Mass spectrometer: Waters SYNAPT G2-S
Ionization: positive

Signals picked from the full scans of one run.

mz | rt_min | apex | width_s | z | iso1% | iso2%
253.068 | 1.92 | 1.8e3 | 32 | - | - | -
126.055 | 1.92 | 1.6e3 | 17 | - | - | -
313.137 | 1.92 | 1.1e3 | 33 | - | - | -
369.080 | 1.98 | 2.6e3 | 20 | - | - | -
224.128 | 1.98 | 2.5e3 | 17 | - | - | -
110.072 | 1.98 | 2.2e3 | 20 | - | - | -
178.087 | 1.98 | 2.1e3 | 29 | - | - | -
297.146 | 1.98 | 1.7e3 | 29 | - | - | -
204.102 | 1.98 | 1.3e3 | 29 | - | - | -
281.148 | 2.04 | 2.8e3 | 34 | - | - | -
340.149 | 2.04 | 2.4e3 | 25 | - | - | -
439.121 | 2.04 | 2.1e3 | 29 | - | - | -
243.170 | 2.04 | 1.9e3 | 20 | - | - | -
125.060 | 2.12 | 3.0e3 | 20 | - | - | -
193.050 | 2.12 | 2.9e3 | 20 | - | - | -
261.124 | 2.12 | 2.9e3 | 29 | - | - | -
133.066 | 2.12 | 2.0e3 | 62 | - | - | -
443.153 | 2.12 | 1.9e3 | 44 | - | - | -
252.123 | 2.12 | 1.9e3 | 42 | - | - | -
206.081 | 2.12 | 1.9e3 | 37 | - | - | -
304.120 | 2.12 | 1.8e3 | 20 | - | - | -
183.065 | 2.12 | 1.7e3 | 54 | - | - | -
211.095 | 2.18 | 3.0e3 | 24 | - | - | -
151.076 | 2.18 | 2.8e3 | 32 | - | - | -
443.189 | 2.18 | 2.4e3 | 53 | - | - | -
341.123 | 2.26 | 2.6e3 | 29 | - | - | -
151.112 | 2.26 | 2.3e3 | 42 | - | - | -
121.065 | 2.26 | 2.2e3 | 36 | - | - | -
161.097 | 2.26 | 2.1e3 | 34 | - | - | -
189.091 | 2.26 | 2.1e3 | 20 | - | - | -
409.110 | 2.26 | 1.8e3 | 52 | - | - | -
135.117 | 2.26 | 1.6e3 | 41 | - | - | -
175.112 | 2.26 | 1.6e3 | 49 | - | - | -
441.138 | 2.26 | 1.5e3 | 33 | - | - | -
141.019 | 2.26 | 1.2e3 | 42 | - | - | -
369.116 | 2.26 | 1.1e3 | 25 | - | - | -
264.124 | 2.26 | 1.0e3 | 45 | - | - | -
189.127 | 2.32 | 2.7e3 | 24 | - | - | -
174.056 | 2.32 | 2.5e3 | 46 | - | - | -
437.141 | 2.32 | 1.4e3 | 29 | - | - | -
148.077 | 2.40 | 1.4e3 | 33 | - | - | -
421.110 | 2.40 | 1.1e3 | 37 | - | - | -
321.132 | 2.40 | 7.8e2 | 44 | - | - | -
183.102 | 2.46 | 2.6e3 | 57 | - | - | -
199.096 | 2.46 | 2.6e3 | 41 | - | - | -
225.149 | 2.46 | 2.4e3 | 37 | - | - | -
262.108 | 2.46 | 2.3e3 | 49 | - | - | -
179.107 | 2.46 | 2.0e3 | 29 | - | - | -
247.132 | 2.46 | 1.8e3 | 72 | - | - | -
355.101 | 2.46 | 1.4e3 | 33 | - | - | -
289.108 | 2.46 | 1.4e3 | 25 | - | - | -
354.134 | 2.46 | 1.1e3 | 44 | - | - | -
153.091 | 2.46 | 1.1e3 | 37 | - | - | -
294.143 | 2.46 | 7.0e2 | 25 | - | - | -
249.147 | 2.52 | 2.9e3 | 20 | - | - | -
371.131 | 2.52 | 2.8e3 | 32 | - | - | -
209.154 | 2.52 | 2.2e3 | 52 | - | - | -
469.203 | 2.52 | 2.0e3 | 66 | - | - | -
173.133 | 2.52 | 1.5e3 | 57 | - | - | -
219.101 | 2.52 | 1.2e3 | 20 | - | - | -
335.145 | 2.52 | 8.1e2 | 49 | - | - | -
215.108 | 2.52 | 6.7e2 | 102 | - | - | -
470.204 | 2.60 | 2.4e3 | 20 | - | - | -
203.070 | 2.60 | 2.1e3 | 53 | - | - | -
277.107 | 2.60 | 1.9e3 | 21 | - | - | -
291.120 | 2.60 | 1.8e3 | 29 | - | - | -
161.061 | 2.60 | 1.7e3 | 54 | - | - | -
283.152 | 2.60 | 1.6e3 | 32 | - | - | -
290.141 | 2.60 | 1.6e3 | 45 | - | - | -
429.174 | 2.60 | 1.5e3 | 32 | - | - | -
263.127 | 2.60 | 1.1e3 | 25 | - | - | -
345.153 | 2.66 | 2.8e3 | 20 | - | - | -
131.086 | 2.66 | 2.8e3 | 69 | - | - | -
199.148 | 2.66 | 1.6e3 | 37 | - | - | -
281.137 | 2.66 | 1.1e3 | 29 | - | - | -
471.183 | 2.66 | 1.1e3 | 20 | - | - | -
445.167 | 2.74 | 2.9e3 | 32 | - | - | -
471.219 | 2.74 | 2.8e3 | 45 | - | - | -
355.173 | 2.74 | 2.2e3 | 36 | - | - | -
139.076 | 2.74 | 1.5e3 | 61 | - | - | -
303.086 | 2.74 | 1.5e3 | 61 | - | - | -
351.142 | 2.74 | 1.3e3 | 57 | - | - | -
339.179 | 2.74 | 1.3e3 | 50 | - | - | -
334.175 | 2.74 | 1.0e3 | 17 | - | - | -
277.143 | 2.74 | 9.6e2 | 37 | - | - | -
207.112 | 2.74 | 9.1e2 | 68 | - | - | -
219.175 | 2.74 | 7.8e2 | 85 | - | - | -
207.138 | 2.80 | 2.5e3 | 25 | - | - | -
275.162 | 2.80 | 2.1e3 | 28 | - | - | -
163.112 | 2.80 | 1.8e3 | 54 | - | - | -
201.164 | 2.80 | 1.4e3 | 73 | - | - | -
279.092 | 2.88 | 1.7e3 | 33 | - | - | -
145.065 | 2.88 | 1.1e3 | 57 | - | - | -
237.149 | 2.88 | 1.0e3 | 69 | - | - | -
143.086 | 2.88 | 8.8e2 | 53 | - | - | -
155.086 | 2.88 | 6.4e2 | 40 | - | - | -
195.088 | 2.88 | 6.0e2 | 45 | - | - | -
239.127 | 2.94 | 2.2e3 | 37 | - | - | -
325.162 | 2.94 | 1.3e3 | 49 | - | - | -
274.106 | 2.99 | 2.9e3 | 28 | - | - | -
235.095 | 2.99 | 2.9e3 | 15 | - | - | -
419.093 | 2.99 | 2.8e3 | 45 | - | - | -
194.080 | 2.99 | 2.6e3 | 20 | - | - | -
166.085 | 2.99 | 2.3e3 | 44 | - | - | -
328.176 | 2.99 | 2.1e3 | 12 | - | - | -
451.157 | 2.99 | 1.2e3 | 50 | - | - | -
431.188 | 2.99 | 6.8e2 | 68 | - | - | -
471.220 | 3.07 | 2.4e3 | 32 | - | - | -
323.146 | 3.07 | 2.3e3 | 28 | - | - | -
297.168 | 3.07 | 2.2e3 | 50 | - | - | -
111.081 | 3.07 | 2.2e3 | 15 | - | - | -
217.123 | 3.07 | 1.4e3 | 69 | - | - | -
455.226 | 3.13 | 2.7e3 | 57 | - | - | -
396.169 | 3.13 | 2.1e3 | 28 | - | - | -
469.169 | 3.13 | 1.9e3 | 25 | - | - | -
467.153 | 3.13 | 1.8e3 | 20 | - | - | -
253.142 | 3.13 | 1.6e3 | 32 | - | - | -
332.152 | 3.13 | 1.5e3 | 40 | - | - | -
439.121 | 3.13 | 1.3e3 | 40 | - | - | -
389.120 | 3.13 | 1.0e3 | 20 | - | - | -
307.152 | 3.13 | 9.6e2 | 41 | - | - | -
189.164 | 3.13 | 8.7e2 | 12 | - | - | -
355.137 | 3.13 | 8.3e2 | 17 | - | - | -
295.189 | 3.21 | 2.2e3 | 37 | - | - | -
173.097 | 3.21 | 2.1e3 | 28 | - | - | -
399.166 | 3.21 | 1.9e3 | 32 | - | - | -
323.159 | 3.21 | 1.9e3 | 23 | - | - | -
275.128 | 3.21 | 1.8e3 | 25 | - | - | -
243.121 | 3.21 | 1.7e3 | 13 | - | - | -
289.105 | 3.21 | 1.5e3 | 45 | - | - | -
467.189 | 3.21 | 1.5e3 | 50 | - | - | -
171.081 | 3.21 | 1.0e3 | 35 | - | - | -
298.165 | 3.21 | 9.4e2 | 20 | - | - | -
348.148 | 3.21 | 7.6e2 | 25 | - | - | -
380.206 | 3.21 | 3.6e2 | 20 | - | - | -
265.144 | 3.27 | 2.8e3 | 28 | - | - | -
323.155 | 3.27 | 1.6e3 | 37 | - | - | -
337.162 | 3.27 | 9.2e2 | 69 | - | - | -
147.045 | 3.35 | 3.0e3 | 28 | - | - | -
187.112 | 3.35 | 2.3e3 | 20 | - | - | -
465.171 | 3.35 | 1.9e3 | 20 | - | - | -
219.139 | 3.35 | 1.5e3 | 20 | - | - | -
136.932 | 3.35 | 9.0e2 | 98 | - | - | -
203.144 | 3.35 | 6.8e2 | 23 | - | - | -
275.092 | 3.35 | 4.8e2 | 28 | - | - | -
130.066 | 3.41 | 2.9e3 | 12 | - | - | -
327.105 | 3.41 | 2.7e3 | 25 | - | - | -
313.107 | 3.41 | 2.3e3 | 28 | - | - | -
307.116 | 3.41 | 2.2e3 | 16 | - | - | -
273.168 | 3.41 | 2.1e3 | 16 | - | - | -
245.079 | 3.41 | 1.4e3 | 20 | - | - | -
293.172 | 3.41 | 1.3e3 | 32 | - | - | -
331.231 | 3.41 | 1.2e3 | 48 | - | - | -
132.082 | 3.41 | 1.2e3 | 37 | - | - | -
203.108 | 3.41 | 1.1e3 | 74 | - | - | -
451.166 | 3.41 | 3.9e2 | 25 | - | - | -
277.104 | 3.47 | 2.3e3 | 32 | - | - | -
261.149 | 3.47 | 1.8e3 | 28 | - | - | -
259.095 | 3.47 | 1.5e3 | 12 | - | - | -
229.141 | 3.47 | 1.5e3 | 20 | - | - | -
401.118 | 3.47 | 9.5e2 | 40 | - | - | -
117.070 | 3.55 | 2.4e3 | 16 | - | - | -
411.199 | 3.55 | 2.4e3 | 23 | - | - | -
140.069 | 3.55 | 2.1e3 | 48 | - | - | -
233.154 | 3.55 | 2.0e3 | 16 | - | - | -
429.186 | 3.55 | 1.9e3 | 28 | - | - | -
409.184 | 3.55 | 1.6e3 | 28 | - | - | -
125.097 | 3.55 | 1.5e3 | 20 | - | - | -
175.149 | 3.55 | 1.5e3 | 25 | - | - | -
469.178 | 3.55 | 1.4e3 | 28 | - | - | -
447.197 | 3.55 | 9.3e2 | 33 | - | - | -
371.167 | 3.55 | 8.7e2 | 45 | - | - | -
219.066 | 3.55 | 5.9e2 | 28 | - | - | -
207.033 | 3.55 | 3.9e2 | 36 | - | - | -
342.134 | 3.55 | 3.2e2 | 45 | - | - | -
288.127 | 3.60 | 1.2e3 | 36 | - | - | -
201.956 | 3.60 | 7.6e2 | 154 | - | - | -
163.112 | 3.68 | 2.7e3 | 16 | - | - | -
304.157 | 3.74 | 2.9e3 | 25 | - | - | -
365.122 | 3.74 | 2.9e3 | 16 | - | - | -
113.987 | 3.74 | 2.1e3 | 12 | - | - | -
231.137 | 3.74 | 1.8e3 | 12 | - | - | -
267.157 | 3.74 | 1.4e3 | 33 | - | - | -
401.111 | 3.74 | 1.1e3 | 28 | - | - | -
379.101 | 3.74 | 9.0e2 | 43 | - | - | -
195.101 | 3.74 | 7.7e2 | 43 | - | - | -
279.096 | 3.74 | 7.1e2 | 40 | - | - | -
353.157 | 3.74 | 5.6e2 | 20 | - | - | -
443.130 | 3.74 | 4.4e2 | 28 | - | - | -
159.117 | 3.82 | 2.9e3 | 15 | - | - | -
469.203 | 3.82 | 2.9e3 | 15 | - | - | -
391.133 | 3.82 | 2.6e3 | 28 | - | - | -
231.101 | 3.82 | 2.2e3 | 23 | - | - | -
203.107 | 3.82 | 2.1e3 | 20 | - | - | -
401.141 | 3.82 | 1.8e3 | 28 | - | - | -
153.055 | 3.82 | 1.7e3 | 15 | - | - | -
400.081 | 3.82 | 1.7e3 | 33 | - | - | -
505.129 | 3.82 | 1.6e3 | 20 | - | - | -
394.197 | 3.82 | 1.3e3 | 15 | - | - | -
281.101 | 3.82 | 8.7e2 | 41 | - | - | -
